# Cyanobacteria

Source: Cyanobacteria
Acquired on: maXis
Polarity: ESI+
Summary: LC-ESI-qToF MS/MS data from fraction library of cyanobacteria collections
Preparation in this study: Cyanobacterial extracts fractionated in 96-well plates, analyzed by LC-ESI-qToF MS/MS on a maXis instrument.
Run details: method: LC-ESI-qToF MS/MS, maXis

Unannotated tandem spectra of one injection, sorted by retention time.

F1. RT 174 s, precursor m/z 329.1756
pico 105.0681 intens. 13
pico 121.0975 intens. 15
pico 133.0616 intens. 8
pico 142.1564 intens. 8
pico 151.0120 intens. 9
pico 159.0813 intens. 12
pico 183.1140 intens. 9
pico 185.1337 intens. 9
pico 196.9589 intens. 9
pico 232.1078 intens. 9
pico 250.1247 intens. 10
pico 251.1012 intens. 9
pico 271.1707 intens. 38
pico 276.0733 intens. 9
pico 286.1384 intens. 9
pico 288.1310 intens. 17
pico 327.1589 intens. 23
pico 329.1714 intens. 100

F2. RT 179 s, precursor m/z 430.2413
pico 136.0975 intens. 12
pico 137.0612 intens. 12
pico 155.1063 intens. 16
pico 183.1199 intens. 13
pico 199.1212 intens. 11
pico 212.0384 intens. 12
pico 216.1395 intens. 11
pico 237.0242 intens. 14
pico 250.0593 intens. 11
pico 261.0716 intens. 12
pico 284.0829 intens. 12
pico 330.1837 intens. 15
pico 378.1803 intens. 16
pico 384.1591 intens. 11
pico 389.1852 intens. 11
pico 428.2282 intens. 23
pico 428.3325 intens. 11
pico 430.2382 intens. 100

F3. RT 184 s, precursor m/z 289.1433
pico 155.0686 intens. 2
pico 157.1021 intens. 2
pico 197.0785 intens. 2
pico 197.1309 intens. 2
pico 201.0694 intens. 1
pico 211.1339 intens. 1
pico 213.1151 intens. 2
pico 213.1383 intens. 2
pico 215.1461 intens. 2
pico 229.1197 intens. 10
pico 230.0912 intens. 1
pico 230.1249 intens. 2
pico 231.1320 intens. 2
pico 259.1480 intens. 1
pico 287.1231 intens. 4
pico 287.1605 intens. 2
pico 287.3167 intens. 2
pico 289.1413 intens. 100

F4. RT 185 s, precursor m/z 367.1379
pico 93.0716 intens. 9
pico 125.0607 intens. 9
pico 133.0645 intens. 8
pico 152.0587 intens. 10
pico 159.1198 intens. 8
pico 163.1231 intens. 9
pico 195.0293 intens. 8
pico 199.0880 intens. 8
pico 223.0666 intens. 9
pico 229.1174 intens. 13
pico 234.1446 intens. 9
pico 277.2000 intens. 9
pico 289.1421 intens. 100
pico 289.2238 intens. 10
pico 290.1441 intens. 30
pico 291.1442 intens. 12
pico 365.1943 intens. 13
pico 367.1331 intens. 70

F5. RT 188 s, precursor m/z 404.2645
pico 98.0155 intens. 22
pico 111.0292 intens. 23
pico 137.0978 intens. 26
pico 144.0190 intens. 26
pico 146.1040 intens. 22
pico 163.1078 intens. 30
pico 190.1664 intens. 23
pico 194.0995 intens. 26
pico 225.1140 intens. 35
pico 238.1306 intens. 22
pico 250.0536 intens. 25
pico 255.1220 intens. 22
pico 268.1328 intens. 100
pico 275.1431 intens. 31
pico 356.2035 intens. 38
pico 388.2299 intens. 80
pico 402.1574 intens. 29
pico 402.1895 intens. 46

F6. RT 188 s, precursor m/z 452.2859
pico 105.0695 intens. 9
pico 168.1000 intens. 12
pico 176.0620 intens. 9
pico 178.0686 intens. 15
pico 179.0839 intens. 12
pico 191.0675 intens. 11
pico 199.1076 intens. 9
pico 205.0790 intens. 11
pico 241.1570 intens. 15
pico 273.1749 intens. 9
pico 288.1190 intens. 10
pico 356.2056 intens. 13
pico 370.2144 intens. 9
pico 388.2299 intens. 100
pico 389.2297 intens. 15
pico 406.2417 intens. 40
pico 407.2431 intens. 18
pico 434.2698 intens. 18

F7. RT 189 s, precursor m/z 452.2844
pico 99.0249 intens. 13
pico 152.0508 intens. 14
pico 159.0798 intens. 17
pico 159.1125 intens. 13
pico 167.0813 intens. 15
pico 171.1171 intens. 14
pico 178.0691 intens. 24
pico 192.0841 intens. 19
pico 356.2006 intens. 15
pico 388.2286 intens. 100
pico 389.2329 intens. 33
pico 390.2307 intens. 23
pico 406.2395 intens. 92
pico 407.2430 intens. 41
pico 408.2497 intens. 15
pico 418.2590 intens. 14
pico 435.2801 intens. 20
pico 450.2617 intens. 13

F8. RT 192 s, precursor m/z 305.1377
pico 121.0307 intens. 7
pico 131.0800 intens. 6
pico 132.9732 intens. 6
pico 139.0765 intens. 8
pico 142.0774 intens. 6
pico 165.0839 intens. 6
pico 170.9750 intens. 7
pico 177.0276 intens. 6
pico 179.9973 intens. 7
pico 207.1423 intens. 7
pico 229.1619 intens. 7
pico 230.1103 intens. 6
pico 245.1109 intens. 6
pico 245.1916 intens. 6
pico 271.3318 intens. 6
pico 291.0117 intens. 7
pico 303.0934 intens. 6
pico 305.1353 intens. 100

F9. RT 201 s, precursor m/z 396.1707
pico 125.0372 intens. 18
pico 129.0721 intens. 17
pico 132.9921 intens. 17
pico 153.0873 intens. 16
pico 157.0411 intens. 22
pico 157.0669 intens. 19
pico 177.1290 intens. 16
pico 183.9844 intens. 17
pico 188.0881 intens. 20
pico 233.1063 intens. 17
pico 244.0754 intens. 18
pico 267.1635 intens. 16
pico 333.1585 intens. 17
pico 340.1172 intens. 20
pico 356.1854 intens. 18
pico 389.7142 intens. 17
pico 394.2336 intens. 38
pico 396.1676 intens. 100

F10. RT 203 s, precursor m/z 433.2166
pico 105.0704 intens. 8
pico 128.0747 intens. 4
pico 133.0996 intens. 6
pico 147.1161 intens. 4
pico 159.1117 intens. 4
pico 169.0970 intens. 4
pico 170.1310 intens. 5
pico 171.1109 intens. 6
pico 178.7959 intens. 4
pico 191.0908 intens. 5
pico 358.2109 intens. 7
pico 372.2330 intens. 36
pico 385.1655 intens. 4
pico 390.2450 intens. 100
pico 391.2475 intens. 17
pico 400.1922 intens. 4
pico 418.2756 intens. 11
pico 419.2848 intens. 4

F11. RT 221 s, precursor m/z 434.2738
pico 161.1028 intens. 14
pico 173.1254 intens. 9
pico 257.1010 intens. 9
pico 267.1163 intens. 9
pico 275.1501 intens. 13
pico 298.1284 intens. 9
pico 319.1457 intens. 13
pico 352.1762 intens. 17
pico 354.1825 intens. 9
pico 355.1869 intens. 100
pico 355.7101 intens. 10
pico 356.1906 intens. 20
pico 386.1771 intens. 19
pico 388.2307 intens. 53
pico 389.2289 intens. 16
pico 418.1967 intens. 15
pico 431.2458 intens. 21
pico 434.2744 intens. 70

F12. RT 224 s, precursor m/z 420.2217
pico 96.0866 intens. 48
pico 152.0497 intens. 70
pico 158.1048 intens. 44
pico 167.0836 intens. 61
pico 184.9803 intens. 59
pico 193.0973 intens. 49
pico 194.0691 intens. 47
pico 208.0746 intens. 67
pico 218.1094 intens. 45
pico 222.0952 intens. 47
pico 257.1293 intens. 50
pico 354.9520 intens. 56
pico 359.2236 intens. 46
pico 372.1945 intens. 100
pico 388.1875 intens. 69
pico 390.2055 intens. 63
pico 403.2074 intens. 60
pico 404.2230 intens. 68

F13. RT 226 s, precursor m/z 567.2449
pico 109.1024 intens. 9
pico 195.1545 intens. 11
pico 198.0898 intens. 8
pico 220.0615 intens. 8
pico 287.0630 intens. 9
pico 299.1150 intens. 10
pico 306.0445 intens. 8
pico 317.1719 intens. 10
pico 359.1784 intens. 9
pico 361.1610 intens. 11
pico 400.1340 intens. 8
pico 437.1970 intens. 10
pico 441.2539 intens. 11
pico 464.9333 intens. 9
pico 490.9276 intens. 10
pico 557.2859 intens. 13
pico 565.1280 intens. 8
pico 567.2424 intens. 100

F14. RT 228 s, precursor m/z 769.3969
pico 138.0898 intens. 9
pico 162.0575 intens. 11
pico 175.0707 intens. 10
pico 184.1477 intens. 9
pico 216.9230 intens. 9
pico 231.1402 intens. 9
pico 255.9533 intens. 9
pico 296.1591 intens. 10
pico 305.2269 intens. 9
pico 322.1454 intens. 10
pico 355.1899 intens. 31
pico 355.2837 intens. 11
pico 437.1926 intens. 100
pico 438.2015 intens. 21
pico 458.2298 intens. 9
pico 483.2421 intens. 9
pico 686.2679 intens. 9
pico 767.3777 intens. 12

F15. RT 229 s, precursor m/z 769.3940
pico 145.1147 intens. 4
pico 149.0934 intens. 5
pico 178.0875 intens. 5
pico 217.0841 intens. 4
pico 221.1222 intens. 4
pico 260.7827 intens. 5
pico 355.1866 intens. 21
pico 356.1842 intens. 5
pico 357.1998 intens. 7
pico 382.0371 intens. 4
pico 437.1935 intens. 100
pico 438.1985 intens. 28
pico 439.1949 intens. 12
pico 453.1577 intens. 4
pico 532.0653 intens. 5
pico 535.1819 intens. 4
pico 612.4626 intens. 5
pico 648.8428 intens. 5

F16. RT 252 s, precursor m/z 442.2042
pico 119.0812 intens. 7
pico 141.0543 intens. 6
pico 162.0525 intens. 8
pico 181.0770 intens. 7
pico 196.0897 intens. 7
pico 263.1277 intens. 6
pico 285.1681 intens. 6
pico 291.1264 intens. 8
pico 318.9606 intens. 8
pico 347.8464 intens. 7
pico 352.1573 intens. 7
pico 357.2089 intens. 7
pico 362.1867 intens. 6
pico 370.0451 intens. 7
pico 376.2718 intens. 6
pico 388.1605 intens. 6
pico 397.3408 intens. 6
pico 442.2014 intens. 100

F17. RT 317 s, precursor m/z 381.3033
pico 133.0604 intens. 20
pico 175.0434 intens. 20
pico 176.1033 intens. 21
pico 205.9909 intens. 21
pico 237.1553 intens. 23
pico 241.1433 intens. 18
pico 249.1123 intens. 19
pico 264.9367 intens. 29
pico 267.1557 intens. 100
pico 268.1584 intens. 40
pico 294.1918 intens. 24
pico 317.2162 intens. 18
pico 322.9156 intens. 19
pico 323.2769 intens. 20
pico 323.3842 intens. 25
pico 340.0871 intens. 19
pico 365.2710 intens. 18
pico 379.2556 intens. 27

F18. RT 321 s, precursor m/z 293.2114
pico 93.0654 intens. 33
pico 116.9340 intens. 47
pico 124.0517 intens. 32
pico 140.1097 intens. 37
pico 142.1236 intens. 36
pico 160.1305 intens. 100
pico 161.1337 intens. 39
pico 163.8320 intens. 42
pico 226.2159 intens. 42
pico 236.2062 intens. 33
pico 251.0853 intens. 32
pico 267.9020 intens. 37
pico 273.2176 intens. 69
pico 288.1276 intens. 42
pico 290.9888 intens. 34
pico 291.1446 intens. 39
pico 291.2163 intens. 39
pico 291.2536 intens. 43

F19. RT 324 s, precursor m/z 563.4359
pico 122.0783 intens. 9
pico 172.1177 intens. 9
pico 226.9198 intens. 8
pico 233.8938 intens. 8
pico 252.1396 intens. 7
pico 263.1293 intens. 8
pico 263.1551 intens. 7
pico 293.2079 intens. 100
pico 294.2120 intens. 20
pico 294.9328 intens. 9
pico 295.1089 intens. 11
pico 334.2374 intens. 8
pico 400.8485 intens. 7
pico 406.6741 intens. 8
pico 418.8830 intens. 8
pico 465.3083 intens. 7
pico 476.1878 intens. 8
pico 479.7028 intens. 8

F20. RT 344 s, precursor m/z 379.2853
pico 115.0378 intens. 7
pico 133.9218 intens. 5
pico 149.0650 intens. 6
pico 164.1155 intens. 8
pico 205.9944 intens. 6
pico 259.1237 intens. 7
pico 311.1577 intens. 5
pico 317.1039 intens. 8
pico 322.1662 intens. 6
pico 341.1973 intens. 5
pico 356.0543 intens. 6
pico 363.2025 intens. 5
pico 376.6920 intens. 8
pico 377.1749 intens. 7
pico 377.2081 intens. 5
pico 377.2445 intens. 5
pico 379.2813 intens. 100

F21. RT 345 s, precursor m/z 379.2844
pico 133.0276 intens. 3
pico 149.1331 intens. 3
pico 179.9644 intens. 4
pico 195.9806 intens. 3
pico 257.1193 intens. 3
pico 265.1775 intens. 3
pico 301.2156 intens. 3
pico 315.1899 intens. 3
pico 317.1961 intens. 3
pico 318.8711 intens. 3
pico 338.0877 intens. 3
pico 341.1754 intens. 3
pico 341.2085 intens. 3
pico 353.1056 intens. 4
pico 355.2776 intens. 3
pico 360.8390 intens. 3
pico 377.2301 intens. 6
pico 379.2815 intens. 100

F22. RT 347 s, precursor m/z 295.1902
pico 95.0865 intens. 5
pico 102.0916 intens. 5
pico 111.0773 intens. 4
pico 126.1354 intens. 5
pico 135.1142 intens. 5
pico 149.0243 intens. 8
pico 158.9673 intens. 5
pico 160.1333 intens. 31
pico 180.1514 intens. 6
pico 207.1729 intens. 6
pico 211.1182 intens. 5
pico 226.9528 intens. 4
pico 243.0515 intens. 4
pico 257.2673 intens. 4
pico 277.2165 intens. 6
pico 293.2094 intens. 13
pico 293.2429 intens. 13
pico 295.1873 intens. 100

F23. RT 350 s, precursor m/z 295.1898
pico 105.0766 intens. 3
pico 121.1067 intens. 3
pico 135.1197 intens. 3
pico 136.1184 intens. 3
pico 137.0999 intens. 3
pico 140.9594 intens. 3
pico 149.0252 intens. 3
pico 159.9615 intens. 3
pico 160.1324 intens. 7
pico 170.9299 intens. 3
pico 229.9914 intens. 3
pico 237.1193 intens. 3
pico 268.9136 intens. 3
pico 277.2155 intens. 5
pico 293.1255 intens. 3
pico 293.1720 intens. 3
pico 293.2055 intens. 17
pico 295.1877 intens. 100

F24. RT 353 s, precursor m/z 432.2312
pico 151.9701 intens. 9
pico 154.9206 intens. 9
pico 210.0583 intens. 8
pico 226.9537 intens. 20
pico 228.1275 intens. 8
pico 230.7857 intens. 9
pico 250.0783 intens. 9
pico 268.1701 intens. 9
pico 296.8643 intens. 8
pico 351.1786 intens. 9
pico 388.2397 intens. 11
pico 399.2340 intens. 9
pico 416.2211 intens. 9
pico 417.2041 intens. 9
pico 429.2473 intens. 9
pico 429.3145 intens. 14
pico 430.4066 intens. 11
pico 432.2277 intens. 100

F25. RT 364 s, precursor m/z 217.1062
pico 95.9381 intens. 6
pico 130.9926 intens. 10
pico 148.0704 intens. 7
pico 156.9630 intens. 7
pico 173.0696 intens. 6
pico 175.0991 intens. 9
pico 176.0139 intens. 6
pico 185.1313 intens. 10
pico 187.0015 intens. 7
pico 197.0542 intens. 6
pico 215.1239 intens. 7
pico 215.1820 intens. 8
pico 217.1045 intens. 100

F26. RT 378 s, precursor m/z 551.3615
pico 122.0653 intens. 4
pico 127.0328 intens. 4
pico 156.0728 intens. 5
pico 172.0631 intens. 5
pico 188.0668 intens. 4
pico 199.1096 intens. 4
pico 214.1206 intens. 6
pico 215.0908 intens. 10
pico 227.1060 intens. 4
pico 232.1293 intens. 4
pico 277.1326 intens. 4
pico 279.0805 intens. 4
pico 287.1474 intens. 5
pico 450.2169 intens. 4
pico 465.2440 intens. 6
pico 466.2580 intens. 4
pico 526.9926 intens. 4
pico 551.3544 intens. 100

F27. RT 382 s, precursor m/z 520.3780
pico 105.0724 intens. 3
pico 117.0720 intens. 3
pico 135.0804 intens. 26
pico 220.1701 intens. 15
pico 222.1800 intens. 3
pico 247.0130 intens. 3
pico 248.1638 intens. 100
pico 249.1682 intens. 18
pico 249.2165 intens. 2
pico 273.2158 intens. 2
pico 274.2189 intens. 3
pico 290.9216 intens. 3
pico 313.0874 intens. 3
pico 361.2479 intens. 27
pico 362.2527 intens. 5
pico 489.1066 intens. 4
pico 498.4807 intens. 3
pico 518.3788 intens. 3

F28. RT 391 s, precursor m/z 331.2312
pico 157.1012 intens. 72
pico 164.9459 intens. 100
pico 226.8943 intens. 81
pico 263.2374 intens. 79
pico 288.1562 intens. 71
pico 307.2010 intens. 62
pico 313.1868 intens. 91
pico 314.1701 intens. 76
pico 329.1882 intens. 78
pico 329.2483 intens. 71

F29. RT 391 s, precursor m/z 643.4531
pico 129.9823 intens. 39
pico 131.0803 intens. 39
pico 145.0484 intens. 45
pico 155.0925 intens. 52
pico 159.1179 intens. 43
pico 260.0990 intens. 39
pico 272.1347 intens. 42
pico 331.2154 intens. 60
pico 335.0063 intens. 40
pico 343.2370 intens. 44
pico 408.0986 intens. 100
pico 424.8975 intens. 40
pico 431.1086 intens. 40
pico 447.2250 intens. 40
pico 491.0495 intens. 40
pico 639.4193 intens. 56
pico 640.4258 intens. 76
pico 641.2096 intens. 41

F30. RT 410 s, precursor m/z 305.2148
pico 149.0222 intens. 58
pico 157.0313 intens. 48
pico 180.1333 intens. 48
pico 181.1202 intens. 46
pico 191.1064 intens. 47
pico 227.1821 intens. 67
pico 236.9973 intens. 48
pico 263.1694 intens. 51
pico 263.8962 intens. 68
pico 264.1096 intens. 62
pico 276.0052 intens. 48
pico 287.1908 intens. 54
pico 289.1843 intens. 42
pico 303.1269 intens. 47
pico 303.1581 intens. 100
pico 303.2518 intens. 51

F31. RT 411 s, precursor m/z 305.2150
pico 107.0839 intens. 100
pico 113.0943 intens. 52
pico 117.0645 intens. 62
pico 132.9872 intens. 55
pico 135.0003 intens. 56
pico 149.0251 intens. 58
pico 167.0430 intens. 50
pico 179.0750 intens. 50
pico 197.0050 intens. 58
pico 201.1658 intens. 51
pico 204.9797 intens. 66
pico 205.1535 intens. 49
pico 261.1333 intens. 49
pico 266.9078 intens. 50
pico 285.8772 intens. 49
pico 295.1598 intens. 51
pico 300.9241 intens. 71
pico 303.2205 intens. 71

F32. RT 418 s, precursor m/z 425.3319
pico 113.0222 intens. 18
pico 114.0272 intens. 15
pico 164.1060 intens. 17
pico 189.0925 intens. 17
pico 207.9617 intens. 16
pico 225.1470 intens. 15
pico 236.9787 intens. 15
pico 288.9190 intens. 16
pico 290.1081 intens. 15
pico 311.2174 intens. 14
pico 323.2189 intens. 100
pico 324.2184 intens. 23
pico 389.2104 intens. 14
pico 407.3070 intens. 45
pico 408.3236 intens. 14
pico 411.0808 intens. 15
pico 423.2132 intens. 17
pico 423.3033 intens. 16

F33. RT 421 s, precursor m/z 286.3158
pico 98.0952 intens. 16
pico 106.0856 intens. 16
pico 156.1127 intens. 22
pico 158.0105 intens. 16
pico 173.1310 intens. 16
pico 198.2247 intens. 19
pico 205.9811 intens. 21
pico 214.9614 intens. 19
pico 220.9345 intens. 29
pico 225.2191 intens. 16
pico 226.1727 intens. 16
pico 230.9045 intens. 20
pico 234.8977 intens. 18
pico 239.2329 intens. 15
pico 282.1752 intens. 16
pico 283.9998 intens. 21
pico 284.2982 intens. 27
pico 284.3317 intens. 100

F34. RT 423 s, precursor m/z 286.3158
pico 125.1302 intens. 13
pico 144.0982 intens. 14
pico 149.1313 intens. 14
pico 159.9671 intens. 13
pico 164.0473 intens. 19
pico 183.0694 intens. 15
pico 193.9610 intens. 14
pico 196.0785 intens. 18
pico 207.0959 intens. 13
pico 230.1637 intens. 15
pico 255.9179 intens. 17
pico 256.9312 intens. 13
pico 268.2956 intens. 24
pico 269.3095 intens. 15
pico 275.0404 intens. 14
pico 283.8751 intens. 14
pico 284.2909 intens. 14
pico 284.3305 intens. 100

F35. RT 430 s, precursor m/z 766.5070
pico 158.9642 intens. 100
pico 218.9523 intens. 55
pico 220.9295 intens. 65
pico 227.9587 intens. 49
pico 242.0810 intens. 49
pico 305.1976 intens. 60
pico 311.2517 intens. 47
pico 341.1632 intens. 47
pico 431.2597 intens. 58
pico 488.8716 intens. 49
pico 492.8747 intens. 56
pico 519.1926 intens. 79
pico 533.8672 intens. 54
pico 573.8008 intens. 48
pico 586.8293 intens. 49
pico 619.7879 intens. 48
pico 652.8281 intens. 52
pico 671.7131 intens. 53

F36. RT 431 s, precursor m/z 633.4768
pico 102.1081 intens. 7
pico 107.0903 intens. 8
pico 135.0816 intens. 29
pico 196.1366 intens. 8
pico 220.1682 intens. 29
pico 221.1721 intens. 22
pico 223.1325 intens. 8
pico 248.1641 intens. 100
pico 249.1680 intens. 25
pico 346.2430 intens. 9
pico 361.2481 intens. 78
pico 362.2502 intens. 20
pico 430.9067 intens. 8
pico 469.9204 intens. 7
pico 474.3334 intens. 17
pico 475.3384 intens. 12
pico 537.2426 intens. 7
pico 587.2536 intens. 8

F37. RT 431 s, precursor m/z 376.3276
pico 117.9614 intens. 50
pico 127.0425 intens. 59
pico 193.0499 intens. 50
pico 201.0437 intens. 69
pico 206.0286 intens. 54
pico 254.1758 intens. 51
pico 300.9022 intens. 62
pico 309.2013 intens. 47
pico 311.2621 intens. 51
pico 314.9772 intens. 46
pico 334.0919 intens. 54
pico 335.2021 intens. 50
pico 345.2143 intens. 81
pico 373.2919 intens. 53
pico 374.2229 intens. 100

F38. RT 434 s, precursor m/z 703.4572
pico 127.0291 intens. 36
pico 207.1155 intens. 43
pico 257.0997 intens. 35
pico 285.1029 intens. 36
pico 361.2422 intens. 40
pico 401.2308 intens. 36
pico 425.2559 intens. 36
pico 431.9283 intens. 38
pico 432.9598 intens. 40
pico 456.2773 intens. 100
pico 499.9059 intens. 46
pico 518.2228 intens. 36
pico 558.7999 intens. 40
pico 560.2731 intens. 42
pico 628.7669 intens. 37
pico 648.8685 intens. 36
pico 701.3804 intens. 50
pico 701.4188 intens. 86

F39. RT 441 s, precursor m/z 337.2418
pico 110.0356 intens. 9
pico 121.1030 intens. 6
pico 148.0857 intens. 6
pico 149.0899 intens. 5
pico 193.1223 intens. 14
pico 194.1221 intens. 6
pico 206.9068 intens. 6
pico 221.1548 intens. 5
pico 222.1570 intens. 14
pico 238.1470 intens. 6
pico 251.1582 intens. 9
pico 262.1531 intens. 9
pico 263.1605 intens. 100
pico 264.1638 intens. 14
pico 264.2385 intens. 6
pico 319.2232 intens. 18
pico 319.2923 intens. 7
pico 320.2330 intens. 8

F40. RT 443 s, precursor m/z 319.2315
pico 91.0048 intens. 97
pico 148.1196 intens. 59
pico 149.0170 intens. 85
pico 171.1203 intens. 70
pico 217.1398 intens. 75
pico 239.1430 intens. 68
pico 252.8905 intens. 64
pico 279.2273 intens. 85
pico 279.8994 intens. 61
pico 317.0846 intens. 100
pico 317.1135 intens. 75
pico 317.1744 intens. 70
pico 317.2047 intens. 58
pico 317.2382 intens. 92

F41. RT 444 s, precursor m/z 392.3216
pico 122.0584 intens. 16
pico 137.0579 intens. 17
pico 149.0258 intens. 21
pico 154.0882 intens. 13
pico 155.0895 intens. 15
pico 173.1304 intens. 11
pico 178.1206 intens. 17
pico 220.1674 intens. 15
pico 221.1730 intens. 100
pico 222.1768 intens. 21
pico 236.1613 intens. 25
pico 250.1746 intens. 45
pico 276.1946 intens. 19
pico 290.2070 intens. 25
pico 371.1311 intens. 12
pico 372.6737 intens. 13
pico 374.3041 intens. 38
pico 390.2757 intens. 17

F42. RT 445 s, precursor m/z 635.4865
pico 213.0365 intens. 3
pico 222.1861 intens. 15
pico 223.1860 intens. 5
pico 237.0029 intens. 3
pico 239.2905 intens. 3
pico 250.1794 intens. 100
pico 251.1828 intens. 22
pico 251.2186 intens. 4
pico 252.1878 intens. 3
pico 319.2215 intens. 4
pico 320.2207 intens. 3
pico 342.9742 intens. 3
pico 363.2639 intens. 59
pico 364.2682 intens. 24
pico 365.2750 intens. 3
pico 476.3482 intens. 39
pico 477.3503 intens. 13
pico 477.8217 intens. 4

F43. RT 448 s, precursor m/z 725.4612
pico 90.9763 intens. 8
pico 196.1368 intens. 8
pico 226.9488 intens. 9
pico 250.1852 intens. 7
pico 271.8910 intens. 9
pico 279.0509 intens. 9
pico 307.2245 intens. 7
pico 355.2729 intens. 7
pico 375.2518 intens. 8
pico 401.1674 intens. 8
pico 430.1079 intens. 8
pico 631.2947 intens. 7
pico 639.4503 intens. 7
pico 657.4511 intens. 100
pico 658.4541 intens. 47
pico 659.4520 intens. 14
pico 670.8373 intens. 10
pico 723.4030 intens. 9

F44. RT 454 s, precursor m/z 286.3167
pico 121.0876 intens. 82
pico 135.1271 intens. 69
pico 158.1174 intens. 74
pico 161.0938 intens. 60
pico 186.9230 intens. 58
pico 217.1953 intens. 56
pico 220.9397 intens. 50
pico 231.1304 intens. 66
pico 243.1474 intens. 56
pico 253.8748 intens. 56
pico 268.0526 intens. 74
pico 268.3011 intens. 69
pico 275.0169 intens. 71
pico 283.1778 intens. 100
pico 284.2922 intens. 94
pico 284.3267 intens. 79
pico 284.3543 intens. 84

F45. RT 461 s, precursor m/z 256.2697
pico 102.0902 intens. 84
pico 134.1068 intens. 82
pico 174.0901 intens. 74
pico 193.1609 intens. 63
pico 207.2246 intens. 61
pico 211.0258 intens. 63
pico 224.1252 intens. 67
pico 225.0811 intens. 95
pico 233.2045 intens. 100
pico 241.9545 intens. 74

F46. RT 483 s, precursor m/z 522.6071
pico 128.9541 intens. 67
pico 166.1720 intens. 52
pico 226.9507 intens. 55
pico 243.0484 intens. 73
pico 244.1696 intens. 59
pico 251.1211 intens. 62
pico 253.0862 intens. 78
pico 270.3076 intens. 100
pico 296.9191 intens. 52
pico 317.1851 intens. 63
pico 320.8636 intens. 73
pico 362.2419 intens. 82
pico 441.3019 intens. 62
pico 463.8289 intens. 66
pico 482.8898 intens. 73
pico 498.9952 intens. 78
pico 504.3096 intens. 58
pico 519.3795 intens. 55

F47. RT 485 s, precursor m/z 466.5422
pico 174.1402 intens. 68
pico 194.9351 intens. 59
pico 195.1018 intens. 62
pico 207.1389 intens. 82
pico 276.2397 intens. 55
pico 331.1642 intens. 53
pico 331.2185 intens. 51
pico 352.2531 intens. 55
pico 375.8499 intens. 36
pico 408.8809 intens. 64
pico 423.9489 intens. 48
pico 427.1096 intens. 82
pico 463.2808 intens. 58
pico 464.3087 intens. 100
pico 464.4468 intens. 44

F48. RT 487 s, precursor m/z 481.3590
pico 158.9646 intens. 93
pico 176.9612 intens. 62
pico 191.0843 intens. 71
pico 226.9510 intens. 60
pico 236.0913 intens. 60
pico 283.1732 intens. 64
pico 287.1637 intens. 66
pico 314.8402 intens. 83
pico 389.2890 intens. 71
pico 393.8012 intens. 71
pico 411.2475 intens. 88
pico 437.2278 intens. 69
pico 437.3318 intens. 71
pico 441.2878 intens. 53
pico 442.3145 intens. 100
pico 478.3317 intens. 60
pico 479.3636 intens. 60

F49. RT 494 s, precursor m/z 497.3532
pico 139.0345 intens. 22
pico 140.0418 intens. 12
pico 169.0504 intens. 26
pico 185.0453 intens. 17
pico 187.0600 intens. 13
pico 200.0677 intens. 15
pico 202.0778 intens. 13
pico 217.0702 intens. 25
pico 226.9527 intens. 44
pico 303.2621 intens. 12
pico 352.3246 intens. 12
pico 479.3365 intens. 18
pico 480.3336 intens. 13
pico 488.3457 intens. 13
pico 494.5669 intens. 100
pico 495.2497 intens. 22
pico 495.3004 intens. 15
pico 495.5685 intens. 67

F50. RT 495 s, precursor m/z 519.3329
pico 111.0803 intens. 55
pico 135.0096 intens. 46
pico 219.1004 intens. 45
pico 270.3191 intens. 41
pico 271.3244 intens. 62
pico 355.8405 intens. 47
pico 362.7769 intens. 51
pico 414.1896 intens. 42
pico 445.1946 intens. 49
pico 483.2844 intens. 53
pico 499.6098 intens. 45
pico 501.3904 intens. 46
pico 517.3162 intens. 29
pico 519.3260 intens. 100

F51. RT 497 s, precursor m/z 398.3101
pico 111.0403 intens. 75
pico 125.1369 intens. 98
pico 135.0788 intens. 100
pico 165.0914 intens. 75
pico 173.0809 intens. 82
pico 209.0851 intens. 80
pico 209.1168 intens. 73
pico 260.9337 intens. 71
pico 265.9623 intens. 82
pico 286.0586 intens. 76
pico 305.8976 intens. 71
pico 328.8471 intens. 75
pico 336.8774 intens. 93
pico 337.3048 intens. 76
pico 347.2554 intens. 76
pico 363.2503 intens. 75
pico 371.2658 intens. 73
pico 381.8417 intens. 75

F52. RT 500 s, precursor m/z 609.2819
pico 226.9571 intens. 38
pico 412.2437 intens. 48
pico 477.2241 intens. 69
pico 477.6966 intens. 45
pico 485.2213 intens. 65
pico 496.2614 intens. 39
pico 515.2471 intens. 51
pico 517.1060 intens. 39
pico 531.2445 intens. 69
pico 534.2505 intens. 44
pico 549.2421 intens. 100
pico 550.2549 intens. 77
pico 559.2310 intens. 91
pico 560.2376 intens. 85
pico 571.1840 intens. 38
pico 579.3642 intens. 38
pico 593.2629 intens. 53
pico 607.4268 intens. 40

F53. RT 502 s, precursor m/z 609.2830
pico 459.2172 intens. 47
pico 460.2240 intens. 39
pico 475.2150 intens. 44
pico 476.2169 intens. 39
pico 485.2315 intens. 51
pico 486.2040 intens. 32
pico 489.2231 intens. 34
pico 515.2342 intens. 77
pico 516.2516 intens. 32
pico 521.2562 intens. 43
pico 531.2367 intens. 100
pico 532.2395 intens. 39
pico 549.2420 intens. 41
pico 550.2582 intens. 55
pico 551.2498 intens. 32
pico 559.2352 intens. 84
pico 591.2618 intens. 60
pico 592.2625 intens. 47

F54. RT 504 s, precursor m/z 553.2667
pico 142.9733 intens. 21
pico 199.0941 intens. 26
pico 215.1277 intens. 23
pico 221.9402 intens. 24
pico 226.9573 intens. 26
pico 239.0913 intens. 22
pico 336.9364 intens. 27
pico 351.1487 intens. 23
pico 354.3745 intens. 31
pico 419.1683 intens. 47
pico 420.1927 intens. 27
pico 421.2376 intens. 25
pico 523.2651 intens. 23
pico 537.4293 intens. 31
pico 547.9146 intens. 23
pico 551.3531 intens. 100
pico 551.4882 intens. 24
pico 551.5724 intens. 35

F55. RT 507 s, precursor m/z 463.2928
pico 140.0711 intens. 88
pico 158.9648 intens. 90
pico 163.0780 intens. 66
pico 167.1073 intens. 80
pico 236.8994 intens. 63
pico 264.9058 intens. 73
pico 276.1243 intens. 69
pico 281.0497 intens. 78
pico 285.9479 intens. 73
pico 353.8651 intens. 68
pico 381.1504 intens. 73
pico 393.2095 intens. 68
pico 425.3026 intens. 66
pico 430.9061 intens. 100
pico 461.2535 intens. 68
pico 461.3240 intens. 56

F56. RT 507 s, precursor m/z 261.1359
pico 155.9958 intens. 52
pico 156.1350 intens. 62
pico 211.0292 intens. 62
pico 258.2698 intens. 60
pico 259.1083 intens. 100
pico 259.1595 intens. 66
pico 259.2785 intens. 90

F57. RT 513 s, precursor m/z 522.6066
pico 110.0824 intens. 37
pico 173.0945 intens. 40
pico 173.1286 intens. 49
pico 200.1881 intens. 36
pico 200.9574 intens. 40
pico 209.1116 intens. 39
pico 220.1772 intens. 39
pico 244.1518 intens. 54
pico 270.3165 intens. 100
pico 271.3150 intens. 39
pico 339.2912 intens. 47
pico 342.1544 intens. 38
pico 345.9820 intens. 39
pico 439.2951 intens. 45
pico 485.3565 intens. 38
pico 489.2659 intens. 40
pico 519.2952 intens. 75
pico 519.3614 intens. 41

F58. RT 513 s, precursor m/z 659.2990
pico 208.0885 intens. 9
pico 243.9466 intens. 8
pico 270.9775 intens. 8
pico 288.9138 intens. 8
pico 339.2089 intens. 8
pico 339.2872 intens. 100
pico 340.2211 intens. 8
pico 340.2917 intens. 38
pico 340.8601 intens. 8
pico 341.2946 intens. 10
pico 345.1739 intens. 9
pico 460.3317 intens. 9
pico 515.0821 intens. 8
pico 519.8440 intens. 8
pico 544.8502 intens. 8
pico 627.1946 intens. 9
pico 657.3631 intens. 13
pico 659.2897 intens. 65

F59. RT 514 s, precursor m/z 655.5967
pico 226.9498 intens. 5
pico 239.0639 intens. 5
pico 280.9034 intens. 5
pico 287.1509 intens. 5
pico 299.0705 intens. 4
pico 332.7168 intens. 4
pico 339.2863 intens. 100
pico 340.2894 intens. 22
pico 374.7025 intens. 4
pico 450.8265 intens. 5
pico 525.1783 intens. 9
pico 538.2192 intens. 5
pico 551.8395 intens. 5
pico 583.2373 intens. 5
pico 635.8806 intens. 5
pico 637.3129 intens. 9
pico 638.3247 intens. 11
pico 653.4230 intens. 8

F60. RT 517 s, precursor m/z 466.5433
pico 133.0816 intens. 50
pico 162.0888 intens. 49
pico 164.0708 intens. 39
pico 202.1808 intens. 51
pico 208.1346 intens. 54
pico 226.9547 intens. 48
pico 242.2818 intens. 82
pico 244.1301 intens. 39
pico 315.1555 intens. 45
pico 353.8696 intens. 40
pico 393.8656 intens. 46
pico 401.9430 intens. 43
pico 433.2398 intens. 50
pico 441.2661 intens. 41
pico 463.2819 intens. 82
pico 463.2947 intens. 100
pico 463.7809 intens. 97
pico 464.2847 intens. 42

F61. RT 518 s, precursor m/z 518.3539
pico 201.9969 intens. 75
pico 205.0115 intens. 72
pico 206.1127 intens. 63
pico 245.0482 intens. 68
pico 267.0938 intens. 55
pico 275.1801 intens. 91
pico 276.9323 intens. 55
pico 285.1214 intens. 57
pico 297.1672 intens. 60
pico 355.1772 intens. 100
pico 376.2335 intens. 63
pico 398.1223 intens. 57
pico 429.7842 intens. 58
pico 445.9601 intens. 68
pico 467.8206 intens. 58
pico 479.3434 intens. 72
pico 508.8466 intens. 68
pico 515.3054 intens. 58

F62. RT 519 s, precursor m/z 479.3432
pico 109.1032 intens. 86
pico 203.9413 intens. 100
pico 210.1169 intens. 73
pico 226.9464 intens. 84
pico 233.9076 intens. 66
pico 234.0720 intens. 66
pico 318.3813 intens. 88
pico 326.8985 intens. 71
pico 367.8315 intens. 91
pico 375.1876 intens. 95
pico 379.1022 intens. 70
pico 383.2825 intens. 100
pico 414.3438 intens. 86
pico 441.3072 intens. 79
pico 445.3461 intens. 80
pico 455.3242 intens. 77
pico 465.8636 intens. 68
pico 476.3524 intens. 91

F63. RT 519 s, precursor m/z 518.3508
pico 95.0506 intens. 74
pico 144.0412 intens. 64
pico 224.0559 intens. 57
pico 226.9574 intens. 57
pico 253.1090 intens. 51
pico 270.3181 intens. 100
pico 317.1965 intens. 60
pico 330.8499 intens. 51
pico 445.0522 intens. 56
pico 469.9312 intens. 53
pico 509.3577 intens. 69
pico 515.3946 intens. 89
pico 516.2836 intens. 97
pico 516.3984 intens. 49

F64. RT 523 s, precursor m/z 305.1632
pico 97.1082 intens. 78
pico 119.0492 intens. 68
pico 137.1310 intens. 98
pico 158.9547 intens. 60
pico 174.0747 intens. 67
pico 191.0294 intens. 75
pico 213.8569 intens. 78
pico 215.1275 intens. 78
pico 220.9432 intens. 98
pico 258.8904 intens. 90
pico 271.9605 intens. 73
pico 277.8927 intens. 85
pico 290.1761 intens. 58
pico 303.0980 intens. 100
pico 303.1262 intens. 75
pico 303.1962 intens. 87
pico 303.2239 intens. 78

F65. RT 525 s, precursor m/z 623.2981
pico 226.9491 intens. 74
pico 327.2762 intens. 55
pico 390.1103 intens. 49
pico 449.1880 intens. 44
pico 467.1871 intens. 45
pico 476.2200 intens. 59
pico 485.2295 intens. 48
pico 500.2505 intens. 50
pico 504.2327 intens. 71
pico 526.2624 intens. 52
pico 531.2397 intens. 51
pico 533.2514 intens. 100
pico 534.2524 intens. 52
pico 549.2448 intens. 67
pico 550.2537 intens. 67
pico 551.2537 intens. 97
pico 559.2333 intens. 99
pico 605.2695 intens. 84

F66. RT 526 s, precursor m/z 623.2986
pico 226.9515 intens. 56
pico 413.7726 intens. 32
pico 459.2079 intens. 39
pico 476.2268 intens. 70
pico 485.2354 intens. 38
pico 486.2361 intens. 44
pico 515.2397 intens. 38
pico 531.2335 intens. 61
pico 549.2439 intens. 91
pico 550.2570 intens. 45
pico 551.2567 intens. 96
pico 552.2695 intens. 38
pico 553.2626 intens. 38
pico 559.2323 intens. 61
pico 560.2331 intens. 51
pico 577.2441 intens. 36
pico 605.2771 intens. 100
pico 606.2734 intens. 45

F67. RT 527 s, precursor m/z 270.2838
pico 97.1023 intens. 69
pico 109.0988 intens. 49
pico 135.0025 intens. 58
pico 137.1333 intens. 68
pico 141.1608 intens. 65
pico 155.1046 intens. 55
pico 156.9888 intens. 57
pico 158.9646 intens. 51
pico 185.0049 intens. 61
pico 187.0513 intens. 57
pico 191.0760 intens. 48
pico 197.0718 intens. 60
pico 201.0386 intens. 100
pico 205.1903 intens. 52
pico 206.0863 intens. 84
pico 223.1985 intens. 49
pico 231.0280 intens. 58

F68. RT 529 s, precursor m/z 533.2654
pico 210.1018 intens. 21
pico 216.1000 intens. 20
pico 249.0189 intens. 20
pico 373.2079 intens. 20
pico 393.7769 intens. 25
pico 424.2844 intens. 20
pico 456.2233 intens. 27
pico 461.2480 intens. 23
pico 472.2359 intens. 21
pico 474.2362 intens. 20
pico 489.2286 intens. 20
pico 500.2081 intens. 34
pico 502.2316 intens. 28
pico 515.2400 intens. 100
pico 529.8021 intens. 22
pico 531.2714 intens. 22
pico 531.3102 intens. 21
pico 531.3593 intens. 30

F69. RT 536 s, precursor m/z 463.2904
pico 143.9505 intens. 66
pico 198.9565 intens. 70
pico 204.9371 intens. 68
pico 221.2500 intens. 66
pico 327.0747 intens. 68
pico 389.7254 intens. 85
pico 393.2254 intens. 92
pico 431.2821 intens. 100
pico 460.2200 intens. 68
pico 460.2841 intens. 74
pico 461.2579 intens. 79
pico 461.4503 intens. 91

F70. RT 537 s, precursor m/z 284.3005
pico 114.0888 intens. 100
pico 135.1181 intens. 66
pico 139.0718 intens. 43
pico 223.9364 intens. 54
pico 234.2208 intens. 61
pico 246.8605 intens. 52
pico 247.2452 intens. 48
pico 258.8903 intens. 48
pico 260.0794 intens. 45
pico 274.0778 intens. 51
pico 282.2850 intens. 47

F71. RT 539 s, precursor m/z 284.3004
pico 160.8843 intens. 75
pico 163.1563 intens. 80
pico 169.9820 intens. 83
pico 237.1928 intens. 64
pico 238.8844 intens. 100
pico 252.1183 intens. 71
pico 265.2517 intens. 73
pico 282.2511 intens. 98
pico 282.2853 intens. 88

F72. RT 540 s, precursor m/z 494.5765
pico 140.0686 intens. 58
pico 158.9571 intens. 54
pico 191.0485 intens. 69
pico 199.0882 intens. 65
pico 226.9524 intens. 100
pico 238.8357 intens. 57
pico 238.9341 intens. 51
pico 242.2793 intens. 54
pico 260.1725 intens. 65
pico 287.1502 intens. 55
pico 288.9237 intens. 64
pico 321.8627 intens. 68
pico 326.1824 intens. 51
pico 349.1678 intens. 55
pico 359.0454 intens. 49
pico 436.2589 intens. 70
pico 437.2486 intens. 57
pico 441.1686 intens. 74

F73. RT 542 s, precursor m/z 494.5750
pico 149.0585 intens. 41
pico 158.9596 intens. 41
pico 210.1108 intens. 46
pico 221.1165 intens. 61
pico 243.2938 intens. 48
pico 259.9158 intens. 48
pico 271.1472 intens. 45
pico 288.9214 intens. 100
pico 289.9218 intens. 62
pico 326.2399 intens. 55
pico 327.8845 intens. 61
pico 328.3314 intens. 41
pico 355.0786 intens. 44
pico 363.8005 intens. 46
pico 378.3271 intens. 47
pico 432.6712 intens. 54
pico 491.2941 intens. 86
pico 492.7701 intens. 52

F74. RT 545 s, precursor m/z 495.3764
pico 90.9764 intens. 47
pico 157.1408 intens. 41
pico 167.0735 intens. 56
pico 185.0400 intens. 86
pico 226.9514 intens. 92
pico 270.3156 intens. 54
pico 271.3173 intens. 44
pico 288.9199 intens. 100
pico 320.8529 intens. 49
pico 349.1600 intens. 49
pico 463.2891 intens. 65
pico 482.4133 intens. 54
pico 486.3811 intens. 42
pico 492.8358 intens. 49
pico 493.3106 intens. 66
pico 493.3793 intens. 42
pico 493.5461 intens. 76
pico 493.7949 intens. 66
